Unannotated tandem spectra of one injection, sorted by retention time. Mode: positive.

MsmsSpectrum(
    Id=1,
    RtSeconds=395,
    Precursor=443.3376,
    mz_values=[276.0858, 281.9281, 311.1231, 323.0920, 356.2073, 360.9251, 388.0390, 425.8240, 441.2978, 443.3348],
    intensity_values=[62, 70, 85, 70, 75, 90, 75, 83, 95, 999]
)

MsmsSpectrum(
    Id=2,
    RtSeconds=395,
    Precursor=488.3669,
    mz_values=[128.1053, 174.8788, 183.9397, 254.2587, 313.2801, 314.2344, 392.0634, 485.8222, 486.2705, 488.3627],
    intensity_values=[135, 131, 159, 140, 313, 145, 205, 163, 205, 999]
)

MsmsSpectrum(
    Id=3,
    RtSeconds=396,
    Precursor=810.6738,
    mz_values=[184.0738, 252.2662, 264.2725, 265.2751, 282.2776, 612.6036, 630.6139, 792.6765, 793.6641, 794.6824],
    intensity_values=[881, 249, 999, 403, 239, 265, 554, 501, 272, 174]
)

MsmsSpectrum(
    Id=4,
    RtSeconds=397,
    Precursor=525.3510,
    mz_values=[97.9991, 106.0497, 117.0899, 339.2870, 341.3029, 358.6608, 421.2713, 499.2942, 522.3259, 525.3569],
    intensity_values=[99, 199, 102, 149, 447, 99, 265, 85, 104, 999]
)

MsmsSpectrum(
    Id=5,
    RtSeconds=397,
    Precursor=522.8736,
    mz_values=[117.0887, 173.0194, 215.1460, 300.9854, 339.2878, 340.3179, 341.3094, 456.3076, 478.1707, 521.2883],
    intensity_values=[440, 430, 460, 380, 549, 480, 999, 340, 320, 320]
)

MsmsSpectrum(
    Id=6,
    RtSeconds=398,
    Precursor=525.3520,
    mz_values=[88.0423, 117.0886, 184.0745, 203.0867, 339.2899, 341.2984, 421.2758, 509.4133, 522.3277, 525.3504],
    intensity_values=[79, 111, 150, 75, 113, 251, 152, 93, 75, 999]
)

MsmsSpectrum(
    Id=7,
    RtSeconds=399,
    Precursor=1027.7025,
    mz_values=[188.9443, 220.9567, 295.9834, 484.8418, 519.8582, 540.1856, 853.5493, 870.9737, 1023.5370, 1027.7166],
    intensity_values=[82, 76, 73, 79, 98, 127, 101, 101, 76, 999]
)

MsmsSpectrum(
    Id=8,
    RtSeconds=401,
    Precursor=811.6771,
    mz_values=[184.0738, 252.2720, 264.2700, 282.2789, 612.6099, 630.6295, 631.6258, 792.6717, 793.6763, 794.7057],
    intensity_values=[544, 94, 999, 102, 106, 130, 88, 542, 201, 92]
)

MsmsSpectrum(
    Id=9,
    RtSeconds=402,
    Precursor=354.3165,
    mz_values=[97.0988, 105.0719, 179.0256, 184.0725, 209.1760, 226.1855, 244.0869, 283.0344, 331.3019, 352.3521],
    intensity_values=[255, 362, 245, 245, 274, 294, 304, 401, 999, 294]
)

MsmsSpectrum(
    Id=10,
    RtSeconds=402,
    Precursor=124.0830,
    mz_values=[116.9760, 124.0868],
    intensity_values=[105, 999]
)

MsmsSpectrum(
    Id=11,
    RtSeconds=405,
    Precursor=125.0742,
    mz_values=[83.0567, 84.0646, 84.9595, 125.0736],
    intensity_values=[370, 314, 202, 999]
)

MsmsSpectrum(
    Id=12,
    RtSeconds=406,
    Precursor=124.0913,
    mz_values=[81.0704, 124.0874],
    intensity_values=[25, 999]
)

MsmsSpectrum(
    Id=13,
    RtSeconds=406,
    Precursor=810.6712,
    mz_values=[184.0739, 252.2677, 264.2694, 552.5695, 630.6215, 631.6161, 632.6238, 792.6651, 793.6724, 806.6536],
    intensity_values=[597, 131, 999, 142, 405, 192, 197, 303, 207, 159]
)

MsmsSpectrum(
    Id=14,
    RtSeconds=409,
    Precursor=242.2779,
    mz_values=[85.1018, 99.1092, 123.0788, 130.9771, 174.9401, 181.1616, 213.1844],
    intensity_values=[999, 544, 351, 403, 438, 421, 280]
)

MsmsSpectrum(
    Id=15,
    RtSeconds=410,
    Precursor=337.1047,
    mz_values=[184.0747, 211.9539, 220.9651, 250.9429, 278.1478, 280.1009, 319.2946, 335.1762, 335.2935, 337.1031],
    intensity_values=[114, 60, 56, 45, 45, 47, 47, 47, 50, 999]
)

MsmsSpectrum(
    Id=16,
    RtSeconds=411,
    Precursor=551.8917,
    mz_values=[117.0885, 175.1393, 184.0827, 187.8841, 210.9716, 215.1420, 233.0996, 244.1684, 383.1453, 543.8979],
    intensity_values=[811, 999, 754, 905, 848, 773, 641, 754, 641, 679]
)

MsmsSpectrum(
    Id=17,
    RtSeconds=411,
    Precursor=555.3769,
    mz_values=[99.0850, 207.0513, 222.0852, 229.0075, 336.1434, 419.9142, 552.3356, 552.4058, 553.6749, 555.3773],
    intensity_values=[138, 122, 138, 130, 126, 134, 130, 142, 167, 999]
)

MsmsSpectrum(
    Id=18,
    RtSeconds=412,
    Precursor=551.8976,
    mz_values=[81.0387, 117.0889, 118.0931, 244.1646, 310.0371, 368.9421, 389.1139, 445.3360, 487.1174, 543.3903],
    intensity_values=[599, 999, 527, 527, 527, 726, 527, 545, 545, 581]
)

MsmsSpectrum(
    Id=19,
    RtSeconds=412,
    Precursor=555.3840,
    mz_values=[84.0869, 116.0811, 286.0248, 332.1960, 430.1702, 437.1825, 481.3043, 507.2831, 552.6056, 553.0856],
    intensity_values=[999, 722, 694, 832, 805, 749, 916, 861, 694, 861]
)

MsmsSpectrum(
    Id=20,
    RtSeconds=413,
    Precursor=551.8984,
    mz_values=[87.0432, 117.0903, 186.0879, 186.1330, 216.0554, 250.0937, 298.3575, 371.2267, 375.0026, 447.8237],
    intensity_values=[676, 999, 520, 450, 506, 478, 689, 436, 478, 450]
)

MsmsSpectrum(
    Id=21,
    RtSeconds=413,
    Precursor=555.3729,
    mz_values=[101.0711, 254.9353, 257.1324, 310.1428, 319.0002, 332.2262, 403.3089, 510.1329, 515.2815, 555.3750],
    intensity_values=[456, 212, 291, 236, 228, 220, 244, 212, 236, 999]
)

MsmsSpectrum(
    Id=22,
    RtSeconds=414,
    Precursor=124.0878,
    mz_values=[84.0563, 124.0873],
    intensity_values=[38, 999]
)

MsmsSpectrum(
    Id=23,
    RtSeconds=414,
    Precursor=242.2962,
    mz_values=[80.9459, 85.1007, 113.0597, 123.1173, 185.1308, 198.1003],
    intensity_values=[785, 999, 856, 571, 856, 856]
)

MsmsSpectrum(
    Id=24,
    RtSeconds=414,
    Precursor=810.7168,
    mz_values=[184.0737, 252.2687, 264.2678, 265.2695, 630.6174, 631.6222, 792.6732, 794.6717, 806.6490, 807.6581],
    intensity_values=[631, 231, 999, 221, 335, 158, 223, 103, 147, 95]
)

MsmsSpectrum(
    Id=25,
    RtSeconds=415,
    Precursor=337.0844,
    mz_values=[82.9436, 119.0657, 125.0220, 128.1071, 142.9563, 184.0901, 210.9370, 230.9255, 275.9518, 331.2204],
    intensity_values=[657, 894, 684, 920, 762, 999, 657, 657, 684, 736]
)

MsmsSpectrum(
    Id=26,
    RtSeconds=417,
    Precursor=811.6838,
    mz_values=[124.9969, 184.0755, 264.2700, 265.2707, 266.2758, 552.5372, 630.6243, 792.6730, 793.6901, 809.6693],
    intensity_values=[69, 301, 999, 72, 75, 175, 350, 418, 153, 89]
)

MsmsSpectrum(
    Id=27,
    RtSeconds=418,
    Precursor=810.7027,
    mz_values=[184.0713, 252.2659, 264.2689, 265.2706, 553.5330, 612.6179, 630.6182, 792.6749, 793.6835, 807.6525],
    intensity_values=[502, 219, 999, 251, 143, 172, 579, 619, 256, 153]
)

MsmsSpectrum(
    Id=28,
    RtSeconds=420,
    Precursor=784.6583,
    mz_values=[184.0748, 229.7849, 252.2697, 264.2702, 265.2735, 604.6058, 605.6104, 766.6645, 767.6541, 782.5697],
    intensity_values=[563, 110, 294, 999, 259, 344, 202, 381, 152, 90]
)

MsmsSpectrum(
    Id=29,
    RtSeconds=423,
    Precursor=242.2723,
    mz_values=[85.0862, 85.1008, 183.0003, 185.1176],
    intensity_values=[384, 999, 365, 557]
)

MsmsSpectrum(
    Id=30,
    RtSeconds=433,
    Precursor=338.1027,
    mz_values=[121.1015, 162.0578, 209.0802, 275.1123, 280.8981, 281.1091, 290.2057, 318.2556, 319.2750],
    intensity_values=[999, 852, 588, 676, 529, 794, 529, 911, 911]
)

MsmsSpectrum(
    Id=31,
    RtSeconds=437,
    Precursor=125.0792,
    mz_values=[84.0584, 125.0826],
    intensity_values=[257, 999]
)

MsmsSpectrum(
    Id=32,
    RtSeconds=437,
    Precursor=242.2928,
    mz_values=[77.0396, 82.9477, 139.0593, 176.0593, 214.8766],
    intensity_values=[648, 432, 594, 999, 513]
)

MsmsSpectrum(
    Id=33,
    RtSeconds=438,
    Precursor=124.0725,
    mz_values=[78.0317, 83.0598, 84.0455],
    intensity_values=[653, 768, 999]
)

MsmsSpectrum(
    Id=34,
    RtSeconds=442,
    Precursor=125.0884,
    mz_values=[84.0430, 84.0644],
    intensity_values=[999, 861]
)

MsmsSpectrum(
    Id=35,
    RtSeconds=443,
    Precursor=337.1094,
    mz_values=[84.0833, 85.1014, 128.9533, 132.0703, 140.9044, 184.0790, 190.9682, 299.9779, 319.2541, 324.3217],
    intensity_values=[769, 999, 845, 615, 435, 538, 922, 487, 538, 461]
)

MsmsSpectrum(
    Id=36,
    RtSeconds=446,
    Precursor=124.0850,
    mz_values=[83.0592, 84.0411, 116.9724, 124.0871],
    intensity_values=[84, 16, 19, 999]
)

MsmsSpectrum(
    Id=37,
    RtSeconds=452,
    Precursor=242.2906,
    mz_values=[148.0482, 155.1210, 197.1246, 213.1071, 233.9162],
    intensity_values=[965, 999, 930, 930, 827]
)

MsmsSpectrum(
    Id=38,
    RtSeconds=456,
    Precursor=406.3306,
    mz_values=[80.9484, 125.0068, 141.0775, 171.0176, 184.0762, 225.0616, 303.9261, 339.8233, 389.3341, 406.3348],
    intensity_values=[75, 75, 101, 72, 268, 75, 75, 72, 75, 999]
)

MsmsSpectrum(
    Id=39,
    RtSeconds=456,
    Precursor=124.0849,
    mz_values=[115.9613, 124.0869],
    intensity_values=[17, 999]
)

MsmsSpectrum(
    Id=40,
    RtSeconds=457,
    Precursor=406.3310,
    mz_values=[184.8869, 213.0593, 264.2726, 340.8591, 360.3318, 361.3341, 362.9859, 370.2879, 373.3390, 406.3276],
    intensity_values=[105, 63, 67, 57, 73, 57, 63, 117, 67, 999]
)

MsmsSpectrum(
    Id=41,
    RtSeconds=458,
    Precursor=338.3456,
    mz_values=[89.0642, 159.0042, 181.0599, 242.8458, 279.2675, 284.9193, 309.8927],
    intensity_values=[999, 566, 732, 666, 632, 599, 566]
)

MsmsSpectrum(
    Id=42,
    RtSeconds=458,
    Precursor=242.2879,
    mz_values=[129.0559, 162.1178, 184.8985, 184.9800, 212.1598, 242.2864],
    intensity_values=[82, 78, 78, 61, 82, 999]
)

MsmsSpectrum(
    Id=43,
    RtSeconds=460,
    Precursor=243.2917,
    mz_values=[84.9589, 85.1020, 187.1233, 197.9917, 215.0884, 217.0606, 226.1927],
    intensity_values=[999, 484, 817, 575, 635, 757, 847]
)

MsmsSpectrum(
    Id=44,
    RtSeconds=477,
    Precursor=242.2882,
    mz_values=[99.1160, 163.1502, 208.8874, 218.9516, 229.1361, 229.9199, 242.2847],
    intensity_values=[60, 48, 79, 55, 53, 63, 999]
)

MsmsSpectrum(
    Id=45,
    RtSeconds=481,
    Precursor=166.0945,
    mz_values=[83.0590, 124.0856, 125.0766, 126.0834, 148.0861, 148.1127, 149.0873, 166.0975],
    intensity_values=[58, 752, 56, 40, 98, 49, 36, 999]
)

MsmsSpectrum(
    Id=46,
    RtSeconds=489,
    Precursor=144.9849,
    mz_values=[103.9525, 104.0468, 116.9710, 117.9588, 119.9737, 121.9661, 123.9629, 131.9603, 144.9815],
    intensity_values=[51, 116, 48, 68, 66, 999, 175, 106, 271]
)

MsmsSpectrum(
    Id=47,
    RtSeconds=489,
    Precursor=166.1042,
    mz_values=[81.0426, 109.0771, 124.0864, 125.0732, 125.0866, 126.0820, 138.0963],
    intensity_values=[68, 100, 999, 65, 112, 106, 100]
)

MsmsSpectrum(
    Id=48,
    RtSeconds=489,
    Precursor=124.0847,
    mz_values=[83.0582, 97.0762, 105.0345, 116.9653, 124.0868],
    intensity_values=[16, 5, 10, 7, 999]
)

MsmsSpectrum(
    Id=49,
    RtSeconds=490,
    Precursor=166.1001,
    mz_values=[80.9470, 107.0590, 123.0526, 124.0867, 125.0712, 147.0592, 150.0673, 161.9628],
    intensity_values=[95, 68, 39, 999, 158, 44, 49, 51]
)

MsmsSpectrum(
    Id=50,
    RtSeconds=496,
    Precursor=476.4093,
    mz_values=[80.9462, 117.0886, 161.0450, 179.1085, 307.1214, 308.1736, 411.7000, 473.3498, 474.2979, 476.4024],
    intensity_values=[78, 68, 62, 65, 83, 68, 62, 65, 78, 999]
)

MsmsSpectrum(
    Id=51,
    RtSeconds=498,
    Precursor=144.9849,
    mz_values=[85.0390, 121.9647, 122.9707, 126.0244, 128.9598, 144.9832],
    intensity_values=[166, 999, 92, 38, 34, 264]
)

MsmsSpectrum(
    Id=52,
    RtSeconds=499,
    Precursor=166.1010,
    mz_values=[83.0610, 85.0484, 107.0615, 121.0255, 124.0856, 125.0829, 125.1410, 127.0337, 148.0789, 166.0977],
    intensity_values=[78, 59, 81, 61, 999, 109, 45, 56, 70, 865]
)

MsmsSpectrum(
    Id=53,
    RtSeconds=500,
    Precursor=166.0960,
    mz_values=[80.9498, 123.8896, 124.0863, 125.0707, 125.0854, 126.0667, 127.0501, 147.0300, 148.0907, 166.0957],
    intensity_values=[74, 39, 704, 39, 67, 36, 39, 44, 47, 999]
)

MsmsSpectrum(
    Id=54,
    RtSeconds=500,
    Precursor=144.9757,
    mz_values=[104.0453, 116.9733, 117.9594, 121.9667, 123.9635, 131.9648, 135.9646],
    intensity_values=[37, 52, 41, 999, 76, 227, 41]
)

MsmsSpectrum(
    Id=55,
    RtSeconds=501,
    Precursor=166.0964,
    mz_values=[80.9474, 83.0596, 107.0593, 123.0880, 124.0868, 125.0829, 139.0880, 149.0720, 166.0960],
    intensity_values=[41, 152, 59, 64, 774, 132, 61, 79, 999]
)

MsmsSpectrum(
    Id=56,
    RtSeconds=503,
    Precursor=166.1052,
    mz_values=[84.0447, 93.0675, 107.0576, 124.0877, 125.0277, 125.0676, 125.0871, 139.9816],
    intensity_values=[77, 111, 71, 999, 77, 219, 360, 71]
)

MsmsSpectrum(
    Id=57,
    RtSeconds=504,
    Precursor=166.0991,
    mz_values=[84.0380, 124.0641, 124.0856, 125.0699, 125.0908, 126.0660, 138.1063, 148.0809, 149.0902, 166.0974],
    intensity_values=[58, 56, 999, 87, 43, 35, 45, 107, 128, 742]
)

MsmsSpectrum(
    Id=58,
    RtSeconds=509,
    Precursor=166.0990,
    mz_values=[82.0270, 83.0619, 97.0766, 124.0868, 125.0661, 139.0959, 148.0644, 148.0846, 166.0975],
    intensity_values=[54, 125, 56, 999, 97, 59, 51, 174, 735]
)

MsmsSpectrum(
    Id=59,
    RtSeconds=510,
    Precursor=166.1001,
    mz_values=[96.0729, 107.0603, 110.0578, 124.0873, 125.0750, 125.0910, 126.0708, 149.0744, 166.0991],
    intensity_values=[50, 147, 88, 999, 130, 66, 57, 69, 928]
)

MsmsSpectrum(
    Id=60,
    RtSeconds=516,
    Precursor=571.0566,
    mz_values=[117.0931, 175.1363, 186.1251, 215.1456, 271.1618, 300.2919, 421.2330, 532.3418, 568.5677, 571.0510],
    intensity_values=[483, 290, 152, 152, 193, 308, 166, 216, 727, 999]
)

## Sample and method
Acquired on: impact
Method: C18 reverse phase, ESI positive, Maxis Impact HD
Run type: blank
Title: Malawi Legume Study
Accession: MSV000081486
